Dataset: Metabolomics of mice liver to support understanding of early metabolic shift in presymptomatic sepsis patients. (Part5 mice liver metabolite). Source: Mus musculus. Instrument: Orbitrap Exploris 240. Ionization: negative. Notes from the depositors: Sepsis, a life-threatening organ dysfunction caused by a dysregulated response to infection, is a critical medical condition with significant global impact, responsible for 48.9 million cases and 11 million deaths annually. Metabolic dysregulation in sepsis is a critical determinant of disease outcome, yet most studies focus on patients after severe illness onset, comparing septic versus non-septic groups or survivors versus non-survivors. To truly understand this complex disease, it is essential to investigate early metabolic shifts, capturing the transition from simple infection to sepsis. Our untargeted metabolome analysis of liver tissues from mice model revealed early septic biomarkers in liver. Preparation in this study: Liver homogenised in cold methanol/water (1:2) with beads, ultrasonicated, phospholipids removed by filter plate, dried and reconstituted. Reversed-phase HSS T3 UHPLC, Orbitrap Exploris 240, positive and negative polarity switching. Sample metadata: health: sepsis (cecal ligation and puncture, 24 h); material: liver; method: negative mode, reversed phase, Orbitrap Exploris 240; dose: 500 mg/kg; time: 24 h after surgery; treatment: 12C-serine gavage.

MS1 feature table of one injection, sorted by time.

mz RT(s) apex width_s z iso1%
153.900 537 1.2e5 103 - -
525.087 537 9.5e4 6 - -
396.146 537 8.9e4 7 - -
661.062 537 7.4e4 5 - -
593.074 537 7.2e4 5 - -
206.855 537 5.7e4 38 - -
204.018 537 4.7e4 11 - -
603.030 537 4.3e4 3 - -
654.806 537 4.0e4 9 - -
457.099 538 1.3e5 6 - -
104.929 538 4.2e4 95 - -
426.829 538 4.1e4 8 - -
172.909 538 4.1e4 12 - -
187.873 538 3.9e4 3 - -
474.193 538 3.2e4 10 - -
222.901 538 4.7e4 11 - -
121.923 538 4.1e4 12 - -
216.870 538 3.5e4 9 - -
660.824 539 5.5e4 4 - -
604.792 539 3.9e4 10 - -
294.880 539 3.9e4 19 - -
452.923 539 3.7e4 12 - -
530.792 539 3.3e4 7 - -
171.879 540 4.8e4 11 - -
624.755 540 4.2e4 13 - -
256.921 540 3.3e4 11 - -
165.844 541 4.5e4 10 - -
212.921 541 4.4e4 15 - -
673.742 541 3.9e4 22 - -
426.103 541 3.6e4 10 - -
417.849 541 3.4e4 18 - -
223.901 542 1.1e5 5 - -
121.904 542 8.4e4 3 - -
171.947 542 4.4e4 17 - -
219.952 542 2.2e5 6 - -
222.950 542 2.0e5 3 - -
130.936 542 2.0e5 3 - -
133.907 542 1.8e5 13 - -
212.911 542 1.8e5 3 - -
498.785 542 1.8e5 3 - -
525.809 542 1.7e5 4 - -
656.715 542 1.6e5 5 - -
242.888 542 1.6e5 3 - -
134.895 542 1.5e5 3 - -
406.862 542 1.5e5 2 - -
102.933 542 1.2e5 8 - -
163.897 542 1.1e5 9 - -
158.939 542 1.1e5 3 - -
147.947 542 1.1e5 3 - -
390.872 542 1.0e5 4 - -
207.968 542 1.0e5 4 - -
88.933 542 9.9e4 3 - -
597.790 542 9.9e4 3 - -
106.944 542 9.6e4 3 - -
175.962 542 8.9e4 4 - -
142.929 542 6.9e4 5 - -
321.872 542 6.1e4 9 - -
102.934 542 6.1e4 5 - -
496.790 542 5.9e4 13 - -
176.949 542 5.4e4 11 - -
89.941 542 5.4e4 4 - -
611.717 542 5.1e4 15 - -
519.778 542 4.7e4 30 - -
418.846 542 4.2e4 5 - -
87.925 542 4.2e4 24 - -
165.894 542 4.1e4 10 - -
251.938 542 3.9e4 18 - -
248.922 542 3.8e4 13 - -
517.780 542 3.5e4 16 - -
408.101 543 2.1e5 3 - -
418.130 543 1.6e5 3 - -
431.108 543 7.8e4 3 - -
197.902 543 6.2e4 7 - -
400.069 543 5.8e4 3 - -
346.864 543 4.0e4 49 - -
398.072 544 1.0e5 3 - -
490.168 544 5.1e4 3 - -
199.887 544 5.1e4 78 - -
489.175 544 5.1e4 3 - -
410.098 544 4.9e4 3 - -
297.925 544 4.8e4 49 - -
384.874 544 4.5e4 11 - -
270.971 544 4.0e4 22 - -
290.890 544 3.8e4 26 - -
484.135 544 3.7e4 5 - -
556.720 544 3.6e4 22 - -
179.903 544 3.4e4 4 - -
214.926 544 3.2e4 11 - -
514.148 544 1.5e5 4 - -
550.125 544 8.8e4 3 - -
383.221 544 5.0e4 3 - -
492.167 544 4.7e4 3 - -
480.140 544 4.4e4 5 - -
498.104 544 4.1e4 11 - -
459.139 545 2.2e5 4 1 32
482.138 545 1.2e5 5 - -
593.100 545 6.6e4 3 - -
455.188 545 6.6e4 10 - -
738.022 545 6.4e4 3 - -
434.137 545 5.9e4 3 - -
